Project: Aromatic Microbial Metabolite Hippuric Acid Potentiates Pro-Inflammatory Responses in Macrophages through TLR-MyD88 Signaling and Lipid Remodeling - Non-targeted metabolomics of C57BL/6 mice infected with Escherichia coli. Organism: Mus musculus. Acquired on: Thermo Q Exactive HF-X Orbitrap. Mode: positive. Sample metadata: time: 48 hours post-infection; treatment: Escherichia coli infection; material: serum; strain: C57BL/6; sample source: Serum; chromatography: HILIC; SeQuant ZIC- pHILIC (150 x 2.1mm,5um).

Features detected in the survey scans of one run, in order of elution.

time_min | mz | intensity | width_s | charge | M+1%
1.32 | 341.2096 | 4.0e5 | 6 | - | -
1.32 | 382.2959 | 4.0e5 | 6 | - | -
1.32 | 157.1017 | 4.0e5 | 10 | - | -
1.32 | 424.3067 | 4.0e5 | 6 | - | -
1.32 | 177.1644 | 4.0e5 | 18 | - | -
1.32 | 312.2541 | 3.9e5 | 21 | - | -
1.32 | 203.1437 | 3.7e5 | 21 | - | -
1.32 | 283.2639 | 3.7e5 | 23 | - | -
1.32 | 318.1376 | 3.6e5 | 4 | - | -
1.32 | 380.2803 | 3.5e5 | 7 | - | -
1.32 | 79.0545 | 3.5e5 | 8 | - | -
1.32 | 217.1958 | 3.0e5 | 8 | - | -
1.32 | 197.0815 | 2.7e5 | 8 | - | -
1.32 | 83.0858 | 2.7e5 | 11 | - | -
1.32 | 191.1437 | 2.7e5 | 16 | - | -
1.34 | 297.2432 | 1.9e6 | 11 | 1 | 18
1.34 | 275.1693 | 1.7e6 | 8 | 2 | 29
1.34 | 263.2012 | 1.0e6 | 8 | - | -
1.34 | 267.1961 | 6.6e5 | 7 | - | -
1.34 | 281.1755 | 4.7e5 | 29 | - | -
1.34 | 352.2487 | 3.6e5 | 6 | - | -
1.34 | 167.1436 | 3.5e5 | 25 | - | -
1.36 | 315.2538 | 8.6e5 | 10 | - | -
1.36 | 363.2538 | 4.3e5 | 13 | - | -
1.36 | 330.2645 | 4.1e5 | 15 | - | -
1.36 | 243.1961 | 3.4e5 | 9 | - | -
1.37 | 441.7889 | 6.3e6 | 7 | 2 | 49
1.37 | 529.2558 | 5.6e6 | 6 | 1 | 31
1.37 | 498.8049 | 3.2e6 | 7 | 2 | 53
1.37 | 585.3185 | 2.9e6 | 7 | 1 | 36
1.37 | 654.3335 | 2.5e6 | 8 | 1 | 34
1.37 | 79.4956 | 2.5e6 | 6 | - | -
1.37 | 332.8723 | 2.4e6 | 6 | 3 | 51
1.37 | 363.1922 | 1.9e6 | 8 | 1 | 21
1.37 | 389.2547 | 1.9e6 | 8 | 3 | 63
1.37 | 253.1441 | 1.9e6 | 18 | 1 | 17
1.37 | 637.3068 | 1.8e6 | 8 | 1 | 36
1.37 | 178.6155 | 1.8e6 | 7 | - | -
1.37 | 79.4964 | 1.7e6 | 7 | - | -
1.37 | 663.4552 | 1.6e6 | 7 | 1 | 39
1.37 | 178.6181 | 1.5e6 | 7 | - | -
1.37 | 351.2441 | 1.4e6 | 7 | 3 | 47
1.37 | 427.2652 | 1.2e6 | 7 | 3 | 70
1.37 | 272.1863 | 1.1e6 | 9 | - | -
1.37 | 141.0663 | 1.1e6 | 15 | - | -
1.37 | 332.2802 | 1.0e6 | 7 | - | -
1.37 | 372.2207 | 8.2e5 | 9 | 2 | 45
1.37 | 268.1550 | 8.1e5 | 8 | - | -
1.37 | 178.8663 | 7.9e5 | 6 | - | -
1.37 | 292.1931 | 7.8e5 | 8 | - | -
1.37 | 730.4651 | 7.4e5 | 6 | - | -
1.37 | 52.5760 | 7.4e5 | 6 | - | -
1.37 | 680.4815 | 7.3e5 | 7 | - | -
1.37 | 178.8688 | 6.7e5 | 6 | - | -
1.37 | 455.1821 | 6.4e5 | 7 | - | -
1.37 | 715.5022 | 5.8e5 | 4 | - | -
1.37 | 362.2984 | 5.3e5 | 4 | - | -
1.37 | 380.1844 | 4.8e5 | 6 | - | -
1.37 | 52.5764 | 4.7e5 | 4 | - | -
1.37 | 362.9876 | 4.6e5 | 6 | - | -
1.37 | 445.6369 | 4.3e5 | 4 | - | -
1.37 | 313.2380 | 4.3e5 | 17 | - | -
1.37 | 640.3949 | 4.3e5 | 4 | - | -
1.37 | 263.1650 | 3.8e5 | 17 | - | -
1.37 | 712.4544 | 3.6e5 | 6 | - | -
1.39 | 294.8619 | 4.3e6 | 7 | 3 | 51
1.39 | 502.3175 | 2.6e6 | 9 | 1 | 32
1.39 | 485.2910 | 2.3e6 | 7 | 1 | 25
1.39 | 425.7757 | 2.2e6 | 7 | 2 | 56
1.39 | 391.2851 | 2.0e6 | 9 | 1 | 29
1.39 | 371.1021 | 9.1e5 | 9 | - | -
1.39 | 583.3782 | 8.3e5 | 7 | - | -
1.39 | 379.2287 | 6.8e5 | 7 | - | -
1.39 | 219.1750 | 6.8e5 | 20 | - | -
1.39 | 259.1699 | 6.4e5 | 20 | - | -
1.39 | 526.3626 | 6.0e5 | 4 | - | -
1.39 | 415.3213 | 5.8e5 | 22 | - | -
1.39 | 263.6851 | 5.5e5 | 8 | - | -
1.39 | 301.0980 | 5.2e5 | 4 | - | -
1.39 | 427.2527 | 4.9e5 | 10 | - | -
1.39 | 311.2951 | 4.7e5 | 4 | - | -
1.39 | 713.4241 | 4.7e5 | 7 | - | -
1.39 | 355.0707 | 4.6e5 | 10 | - | -
1.39 | 193.1594 | 4.5e5 | 29 | - | -
1.39 | 440.4108 | 4.2e5 | 4 | - | -
1.39 | 320.7010 | 4.1e5 | 7 | - | -
1.39 | 202.1080 | 3.9e5 | 31 | - | -
1.39 | 341.3534 | 3.6e5 | 10 | - | -
1.39 | 320.9516 | 3.1e5 | 4 | - | -
1.39 | 281.2119 | 3.0e5 | 17 | - | -
1.41 | 79.3841 | 5.2e6 | 8 | - | -
1.41 | 384.7730 | 4.2e6 | 7 | 2 | 47
1.41 | 430.2447 | 3.4e6 | 8 | 1 | 22
1.41 | 255.1598 | 3.0e6 | 16 | 1 | 16
1.41 | 256.8512 | 2.7e6 | 7 | 3 | 39
1.41 | 599.3917 | 2.3e6 | 7 | 1 | 36
1.41 | 223.0972 | 1.9e6 | 18 | - | -
1.41 | 181.0865 | 1.8e6 | 11 | - | -
1.41 | 322.2127 | 1.4e6 | 7 | 2 | 27
1.41 | 338.3425 | 1.2e6 | 19 | - | -
1.41 | 297.0833 | 1.1e6 | 9 | - | -
1.41 | 339.2902 | 1.0e6 | 8 | - | -
1.41 | 399.2516 | 9.6e5 | 12 | - | -
1.41 | 251.0475 | 9.5e5 | 21 | - | -
1.41 | 266.1871 | 9.3e5 | 7 | - | -
1.41 | 379.2852 | 8.6e5 | 8 | - | -
1.41 | 431.3166 | 8.1e5 | 13 | - | -
1.41 | 360.2906 | 6.4e5 | 7 | - | -
1.41 | 361.2016 | 5.9e5 | 20 | - | -
1.41 | 292.4437 | 5.8e5 | 7 | - | -
1.41 | 414.3224 | 5.6e5 | 10 | - | -
1.41 | 193.1392 | 5.4e5 | 22 | - | -
1.41 | 322.0785 | 5.4e5 | 11 | - | -
1.41 | 299.0627 | 5.1e5 | 9 | - | -
1.41 | 199.0372 | 4.3e5 | 16 | - | -
1.41 | 250.1552 | 4.3e5 | 7 | - | -
1.41 | 458.3488 | 4.3e5 | 6 | - | -
1.41 | 205.0866 | 4.2e5 | 19 | - | -
1.41 | 171.1385 | 3.9e5 | 19 | - | -
1.41 | 209.1906 | 3.5e5 | 6 | - | -
1.41 | 181.1593 | 3.4e5 | 21 | - | -
1.41 | 165.1644 | 3.3e5 | 15 | - | -
1.41 | 281.0518 | 3.2e5 | 7 | - | -
1.41 | 464.2845 | 2.8e5 | 8 | - | -
1.41 | 269.2271 | 2.7e5 | 13 | - | -
1.43 | 372.3118 | 5.8e6 | 10 | - | -
1.43 | 237.1492 | 3.8e6 | 17 | 1 | 16
1.43 | 355.2851 | 3.5e6 | 11 | 1 | 29
1.43 | 451.3195 | 2.1e6 | 9 | 1 | 29
1.43 | 420.3119 | 1.7e6 | 10 | 1 | 29
1.43 | 337.2744 | 1.6e6 | 10 | 1 | 27
1.43 | 403.2853 | 1.5e6 | 8 | 1 | 27
1.43 | 163.0759 | 9.7e5 | 26 | - | -
1.43 | 309.2067 | 9.3e5 | 18 | - | -
1.43 | 163.1122 | 9.2e5 | 22 | - | -
1.43 | 374.3274 | 8.8e5 | 8 | - | -
1.43 | 151.1486 | 8.2e5 | 11 | - | -
1.43 | 460.2553 | 8.1e5 | 9 | - | -
1.43 | 326.3061 | 7.5e5 | 19 | - | -
1.43 | 177.0876 | 7.3e5 | 13 | - | -
1.43 | 177.1280 | 5.8e5 | 29 | - | -
1.43 | 224.0639 | 5.8e5 | 12 | - | -
1.43 | 353.2695 | 5.7e5 | 16 | - | -
1.43 | 269.2482 | 5.5e5 | 13 | - | -
1.43 | 315.2049 | 4.6e5 | 20 | - | -
1.43 | 367.2123 | 4.4e5 | 10 | - | -
1.43 | 337.2016 | 4.2e5 | 13 | - | -
1.43 | 265.2169 | 3.7e5 | 26 | - | -
1.43 | 311.2373 | 3.1e5 | 16 | - | -
1.43 | 215.1648 | 2.8e5 | 12 | - | -
1.45 | 91.0546 | 6.0e6 | 26 | - | -
1.45 | 263.2377 | 5.4e6 | 9 | 1 | 18
1.45 | 223.0644 | 3.8e6 | 11 | - | -
1.45 | 245.2271 | 1.7e6 | 9 | - | -
1.45 | 265.2533 | 1.2e6 | 9 | - | -
1.45 | 284.2955 | 1.1e6 | 17 | - | -
1.45 | 401.3422 | 9.0e5 | 16 | - | -
1.45 | 437.2657 | 8.2e5 | 11 | - | -
1.45 | 285.2909 | 6.7e5 | 8 | - | -
1.45 | 326.2697 | 6.2e5 | 15 | - | -
1.45 | 50.4760 | 5.2e5 | 7 | - | -
1.45 | 227.2012 | 4.7e5 | 10 | - | -
1.45 | 197.1543 | 4.5e5 | 26 | - | -
1.45 | 390.3224 | 4.4e5 | 16 | - | -
1.45 | 291.1962 | 4.1e5 | 25 | - | -
1.45 | 207.1023 | 4.1e5 | 17 | - | -
1.45 | 207.1750 | 3.8e5 | 25 | - | -
1.45 | 327.0788 | 3.8e5 | 21 | - | -
1.45 | 225.0611 | 3.7e5 | 7 | - | -
1.45 | 50.4764 | 3.7e5 | 4 | - | -
1.45 | 287.2376 | 3.1e5 | 8 | - | -
1.45 | 273.1856 | 2.9e5 | 20 | - | -
1.47 | 415.2126 | 4.5e6 | 16 | 1 | 23
1.47 | 279.1598 | 3.4e6 | 99 | - | -
1.47 | 109.1016 | 3.3e6 | 28 | - | -
1.47 | 95.0859 | 3.0e6 | 31 | - | -
1.47 | 417.3373 | 1.9e6 | 18 | 1 | 32
1.47 | 357.3008 | 1.0e6 | 12 | - | -
1.47 | 387.1938 | 9.5e5 | 16 | - | -
1.47 | 121.0652 | 9.4e5 | 20 | - | -
1.47 | 281.1391 | 8.8e5 | 17 | - | -
1.47 | 202.1445 | 8.0e5 | 7 | - | -
1.47 | 330.1707 | 6.2e5 | 27 | - | -
1.47 | 235.1336 | 5.9e5 | 20 | - | -
1.47 | 265.1805 | 5.8e5 | 21 | - | -
1.47 | 300.2905 | 5.2e5 | 18 | - | -
1.47 | 432.2392 | 5.0e5 | 17 | - | -
1.47 | 127.1122 | 4.1e5 | 30 | - | -
1.47 | 191.1800 | 3.9e5 | 22 | - | -
1.47 | 307.1909 | 3.4e5 | 10 | - | -
1.47 | 327.2537 | 3.4e5 | 10 | - | -
1.47 | 121.0288 | 2.8e5 | 15 | - | -
1.47 | 353.2332 | 2.7e5 | 6 | - | -
1.49 | 387.1812 | 1.9e6 | 17 | 1 | 33
1.49 | 419.7759 | 9.2e5 | 7 | 2 | 55
1.49 | 253.1805 | 5.1e5 | 27 | - | -
1.49 | 200.1288 | 5.0e5 | 6 | - | -
1.49 | 267.1234 | 5.0e5 | 16 | - | -
1.49 | 393.2523 | 4.9e5 | 19 | - | -
1.49 | 251.1649 | 4.8e5 | 27 | - | -
1.49 | 225.1855 | 4.5e5 | 22 | - | -
1.49 | 570.2842 | 4.4e5 | 15 | - | -
1.49 | 283.1912 | 3.9e5 | 26 | - | -
1.49 | 335.2224 | 3.6e5 | 20 | - | -
1.49 | 297.1703 | 3.3e5 | 9 | - | -
1.49 | 332.1499 | 2.9e5 | 13 | - | -
1.51 | 363.2174 | 2.5e6 | 13 | 1 | 25
1.51 | 121.1016 | 2.2e6 | 21 | - | -
1.51 | 213.1492 | 6.7e5 | 16 | - | -
1.51 | 244.1550 | 5.8e5 | 17 | - | -
1.51 | 95.0495 | 4.6e5 | 27 | - | -
1.51 | 221.1179 | 4.3e5 | 26 | - | -
1.51 | 241.1804 | 4.3e5 | 19 | - | -
1.51 | 269.1390 | 4.1e5 | 17 | - | -
1.51 | 360.2025 | 4.0e5 | 8 | - | -
1.51 | 546.2841 | 3.5e5 | 13 | - | -
1.51 | 83.0494 | 3.1e5 | 15 | - | -
1.52 | 111.0808 | 2.4e6 | 21 | - | -
1.52 | 107.0859 | 1.6e6 | 30 | - | -
1.52 | 137.0966 | 1.6e6 | 22 | - | -
1.52 | 181.1229 | 1.4e6 | 22 | - | -
1.52 | 195.1386 | 1.4e6 | 25 | - | -
1.52 | 404.2078 | 1.2e6 | 18 | 1 | 26
1.52 | 167.1072 | 1.2e6 | 22 | - | -
1.52 | 101.0601 | 1.2e6 | 23 | - | -
1.52 | 211.1335 | 1.2e6 | 25 | - | -
1.52 | 125.0965 | 1.1e6 | 22 | - | -
1.52 | 165.0916 | 1.1e6 | 30 | - | -
1.52 | 139.1122 | 9.7e5 | 22 | - | -
1.52 | 260.1863 | 8.8e5 | 17 | - | -
1.52 | 127.0758 | 7.8e5 | 20 | - | -
1.52 | 135.0809 | 7.8e5 | 29 | - | -
1.52 | 241.1441 | 7.1e5 | 26 | - | -
1.52 | 195.1023 | 6.8e5 | 21 | - | -
1.52 | 223.1335 | 6.3e5 | 19 | - | -
1.52 | 232.1550 | 6.1e5 | 19 | - | -
1.52 | 225.1492 | 6.1e5 | 20 | - | -
1.52 | 209.1543 | 6.1e5 | 32 | - | -
1.52 | 251.1285 | 6.1e5 | 29 | - | -
1.52 | 288.1813 | 5.6e5 | 8 | - | -
1.52 | 311.1860 | 5.5e5 | 20 | - | -
1.52 | 267.1598 | 5.4e5 | 26 | - | -
1.52 | 306.1919 | 5.1e5 | 26 | - | -
1.52 | 269.1754 | 4.9e5 | 19 | - | -
1.52 | 183.1386 | 4.9e5 | 22 | - | -
1.52 | 165.1280 | 4.8e5 | 29 | - | -
1.52 | 290.1969 | 4.6e5 | 15 | - | -
1.52 | 295.1912 | 4.2e5 | 20 | - | -
1.52 | 244.1914 | 3.4e5 | 10 | - | -
1.52 | 392.2287 | 3.4e5 | 11 | - | -
1.52 | 621.3051 | 3.3e5 | 18 | - | -
1.52 | 226.1809 | 3.3e5 | 11 | - | -
1.52 | 293.1756 | 3.1e5 | 10 | - | -
1.52 | 376.2340 | 2.9e5 | 7 | - | -
1.52 | 273.1704 | 2.6e5 | 6 | - | -
1.54 | 123.1172 | 1.8e6 | 27 | - | -
1.54 | 99.0808 | 9.3e5 | 16 | - | -
1.54 | 246.1707 | 8.4e5 | 16 | - | -
1.54 | 185.1178 | 7.2e5 | 16 | - | -
1.54 | 274.1656 | 6.9e5 | 21 | - | -
1.54 | 318.1919 | 6.6e5 | 19 | - | -
1.54 | 239.1285 | 6.4e5 | 20 | - | -
1.54 | 320.2076 | 5.2e5 | 13 | - | -
1.54 | 157.0865 | 4.9e5 | 18 | - | -
1.54 | 334.1868 | 4.1e5 | 15 | - | -
1.54 | 322.1868 | 3.9e5 | 15 | - | -
1.54 | 153.0551 | 3.2e5 | 17 | - | -
1.54 | 332.2076 | 3.0e5 | 13 | - | -
1.56 | 209.1179 | 1.0e6 | 21 | - | -
1.56 | 484.2318 | 8.3e5 | 17 | - | -
1.56 | 188.1287 | 6.8e5 | 13 | - | -
1.56 | 229.1442 | 5.7e5 | 26 | - | -
1.56 | 283.1546 | 4.1e5 | 21 | - | -
1.56 | 255.1234 | 3.3e5 | 19 | - | -
1.56 | 249.1492 | 2.7e5 | 9 | - | -
1.58 | 141.0915 | 1.3e6 | 20 | - | -
1.58 | 153.0915 | 1.3e6 | 26 | - | -
1.58 | 113.0601 | 1.2e6 | 21 | - | -
1.58 | 151.1123 | 8.8e5 | 26 | - | -
1.58 | 197.1179 | 7.4e5 | 22 | - | -
1.58 | 184.0611 | 5.7e5 | 15 | - | -
1.58 | 248.1499 | 5.0e5 | 20 | - | -
1.60 | 97.0652 | 4.1e6 | 21 | 1 | 10
1.60 | 115.0758 | 2.5e6 | 20 | - | -
1.60 | 99.0444 | 1.8e6 | 19 | - | -
1.60 | 109.0652 | 1.6e6 | 21 | - | -
1.60 | 280.1864 | 6.5e5 | 25 | - | -
1.60 | 271.1547 | 6.1e5 | 22 | - | -
1.60 | 85.0651 | 5.8e5 | 19 | - | -
1.60 | 225.1128 | 4.7e5 | 26 | - | -
1.60 | 250.1809 | 3.9e5 | 16 | - | -
1.60 | 113.0965 | 3.9e5 | 23 | - | -
1.60 | 603.2946 | 3.8e5 | 15 | - | -
1.60 | 243.1235 | 3.4e5 | 11 | - | -
1.60 | 257.1390 | 2.7e5 | 10 | - | -
1.62 | 169.0865 | 3.4e6 | 19 | - | -
1.62 | 155.1072 | 1.5e6 | 23 | - | -
1.62 | 171.1021 | 8.5e5 | 23 | - | -
1.62 | 278.1606 | 8.4e5 | 18 | - | -
1.62 | 131.0707 | 7.7e5 | 17 | - | -
1.62 | 215.1285 | 7.3e5 | 18 | - | -
1.62 | 129.0914 | 5.6e5 | 18 | - | -
1.62 | 292.1761 | 5.0e5 | 16 | - | -
1.62 | 153.1279 | 4.7e5 | 29 | - | -
1.62 | 117.0914 | 4.7e5 | 20 | - | -
1.62 | 341.1966 | 3.4e5 | 11 | - | -
1.64 | 262.1656 | 1.2e6 | 20 | - | -
1.64 | 125.0602 | 6.8e5 | 20 | - | -
1.64 | 169.1229 | 5.8e5 | 26 | - | -
1.64 | 213.1128 | 5.7e5 | 28 | - | -
1.64 | 360.2389 | 4.9e5 | 23 | - | -
1.64 | 177.0916 | 3.8e5 | 11 | - | -
1.64 | 276.1813 | 3.8e5 | 12 | - | -
1.64 | 137.0602 | 3.6e5 | 9 | - | -
1.64 | 119.0496 | 3.2e5 | 9 | - | -
1.65 | 278.1864 | 3.4e6 | 19 | 1 | 16
1.65 | 485.3598 | 1.4e6 | 28 | 1 | 37
1.65 | 183.1022 | 1.4e6 | 34 | - | -
1.65 | 448.3434 | 1.2e6 | 18 | 1 | 41
1.65 | 192.1156 | 8.7e5 | 17 | - | -
1.65 | 268.1914 | 7.7e5 | 21 | - | -
1.65 | 271.1786 | 7.3e5 | 18 | - | -
1.65 | 228.1965 | 6.5e5 | 21 | - | -
1.65 | 304.1761 | 6.3e5 | 15 | - | -
1.65 | 283.1184 | 4.2e5 | 15 | - | -
1.65 | 169.1269 | 3.2e5 | 16 | - | -
1.65 | 199.0971 | 3.1e5 | 13 | - | -
1.67 | 703.5768 | 1.9e6 | 9 | 1 | 39
1.67 | 242.1758 | 9.2e5 | 13 | - | -
1.67 | 260.1500 | 8.0e5 | 13 | - | -
1.67 | 63.2593 | 6.3e5 | 19 | - | -
1.67 | 524.3423 | 6.2e5 | 4 | - | -
1.67 | 549.3759 | 5.5e5 | 21 | - | -
1.67 | 58.4760 | 5.2e5 | 17 | - | -
1.67 | 361.2745 | 4.9e5 | 23 | - | -
1.67 | 524.4106 | 4.4e5 | 8 | - | -
1.67 | 211.0972 | 4.3e5 | 20 | - | -
1.67 | 58.4765 | 4.1e5 | 16 | - | -
1.67 | 480.2797 | 3.7e5 | 10 | - | -
1.67 | 216.1237 | 2.9e5 | 19 | - | -
1.69 | 174.1494 | 6.0e6 | 7 | - | -
1.69 | 188.1651 | 3.0e6 | 17 | - | -
1.69 | 701.5612 | 1.6e6 | 20 | 1 | 47
1.69 | 524.3930 | 1.5e6 | 20 | - | -
1.69 | 139.0758 | 1.5e6 | 22 | - | -
1.69 | 227.1284 | 1.2e6 | 23 | - | -
1.69 | 111.0445 | 6.5e5 | 23 | - | -
1.69 | 290.1605 | 6.0e5 | 29 | - | -
1.69 | 433.3324 | 3.7e5 | 13 | - | -
1.69 | 675.5454 | 3.3e5 | 9 | - | -
1.69 | 185.1542 | 3.3e5 | 15 | - | -
1.69 | 326.3788 | 3.2e5 | 10 | - | -
1.71 | 58.0385 | 4.4e6 | 10 | - | -
1.71 | 480.3098 | 1.9e6 | 16 | - | -
1.71 | 538.3881 | 1.2e6 | 13 | - | -
1.71 | 336.2025 | 6.0e5 | 18 | - | -
1.71 | 155.0708 | 5.9e5 | 19 | - | -
1.71 | 324.2025 | 5.1e5 | 10 | - | -
1.71 | 204.1237 | 5.1e5 | 13 | - | -
1.71 | 454.3901 | 4.7e5 | 11 | - | -
1.71 | 198.1859 | 4.2e5 | 18 | - | -
1.73 | 149.1177 | 2.7e6 | 22 | 1 | 13
1.73 | 278.6881 | 1.2e6 | 18 | 2 | 45
1.73 | 346.2233 | 1.1e6 | 26 | - | -
1.73 | 536.3725 | 8.4e5 | 17 | - | -
1.75 | 104.1073 | 3.7e6 | 9 | - | -
1.75 | 524.3487 | 1.8e6 | 7 | - | -
1.75 | 73.0650 | 1.7e6 | 17 | - | -
1.75 | 550.3882 | 1.7e6 | 16 | 1 | 32
1.75 | 428.3746 | 1.7e6 | 16 | 1 | 34
1.75 | 425.3466 | 1.5e6 | 21 | - | -
1.75 | 166.1443 | 1.4e6 | 17 | - | -
1.75 | 555.3654 | 7.4e5 | 21 | 1 | 40
1.75 | 362.7599 | 6.9e5 | 21 | 2 | 72
1.75 | 136.1125 | 6.0e5 | 21 | - | -
1.75 | 344.2288 | 5.3e5 | 21 | - | -
1.75 | 572.3730 | 4.3e5 | 19 | - | -
1.75 | 452.3745 | 4.1e5 | 13 | - | -
1.75 | 127.5165 | 4.0e5 | 13 | - | -
1.75 | 127.5155 | 3.6e5 | 11 | - | -
1.77 | 478.2942 | 6.1e6 | 19 | 1 | 26
1.77 | 156.1120 | 1.7e6 | 12 | - | -
1.77 | 500.2782 | 1.3e6 | 18 | 1 | 23
1.77 | 220.1104 | 8.6e5 | 18 | - | -
1.77 | 446.3276 | 6.8e5 | 18 | - | -
1.77 | 496.3925 | 6.3e5 | 15 | - | -
1.77 | 266.1605 | 5.9e5 | 13 | - | -
1.77 | 60.5927 | 5.4e5 | 19 | - | -
1.77 | 524.4691 | 4.8e5 | 18 | - | -
1.77 | 142.3346 | 3.1e5 | 9 | - | -
1.77 | 136.3345 | 3.0e5 | 17 | - | -
1.78 | 347.2224 | 2.8e6 | 40 | 1 | 25
1.78 | 58.3740 | 2.4e6 | 20 | - | -
1.78 | 63.1478 | 2.3e6 | 19 | - | -
1.78 | 58.3744 | 1.9e6 | 20 | - | -
1.78 | 570.3572 | 1.8e6 | 18 | 1 | 50
1.78 | 399.3310 | 9.7e5 | 18 | - | -
1.78 | 478.3234 | 9.0e5 | 7 | - | -
1.78 | 131.3422 | 8.8e5 | 17 | - | -
1.78 | 124.9999 | 8.4e5 | 8 | - | -
